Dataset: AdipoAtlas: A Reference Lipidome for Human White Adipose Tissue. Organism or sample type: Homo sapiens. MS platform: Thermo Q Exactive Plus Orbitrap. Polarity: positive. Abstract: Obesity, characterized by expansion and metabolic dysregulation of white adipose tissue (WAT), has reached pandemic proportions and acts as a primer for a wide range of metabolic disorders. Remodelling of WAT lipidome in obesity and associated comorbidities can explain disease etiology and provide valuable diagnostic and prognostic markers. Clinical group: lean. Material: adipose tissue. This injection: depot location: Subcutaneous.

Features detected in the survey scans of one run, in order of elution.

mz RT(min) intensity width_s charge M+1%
216.094 0.03 5.5e5 3 - -
161.082 0.04 8.5e5 4 - -
165.077 0.04 7.0e5 4 - -
232.119 0.04 4.7e5 25 - -
214.095 0.04 4.4e5 3 - -
153.077 0.04 4.1e5 2 - -
175.097 0.04 3.9e5 3 - -
229.033 0.04 2.4e5 3 - -
185.959 0.05 7.0e5 2 - -
151.012 0.05 6.1e5 3 - -
179.093 0.05 5.9e5 9 - -
167.000 0.05 4.0e5 2 - -
162.006 0.05 3.8e5 2 - -
184.144 0.05 3.5e5 2 - -
164.118 0.05 3.2e5 9 - -
261.143 0.05 3.1e5 2 - -
238.067 0.05 3.1e5 2 - -
208.156 0.05 3.0e5 10 - -
154.134 0.05 3.0e5 7 - -
257.132 0.05 2.7e5 2 - -
187.957 0.05 2.6e5 2 - -
220.167 0.05 2.6e5 4 - -
235.166 0.05 2.2e5 10 - -
163.098 0.06 2.6e6 7 - -
157.170 0.06 7.3e5 2 - -
203.032 0.06 6.7e5 3 - -
203.946 0.06 4.0e5 2 - -
205.028 0.06 3.2e5 3 - -
249.003 0.06 3.1e5 2 - -
198.951 0.06 2.7e5 4 - -
208.181 0.06 2.6e5 3 - -
184.181 0.06 7.7e5 2 - -
155.118 0.06 6.7e5 3 - -
183.149 0.06 6.5e5 3 - -
160.987 0.06 2.5e5 23 - -
152.948 0.07 1.1e6 4 - -
413.778 0.07 5.7e5 3 - -
154.947 0.07 5.1e5 4 - -
185.165 0.07 4.3e5 2 - -
411.780 0.07 3.3e5 3 - -
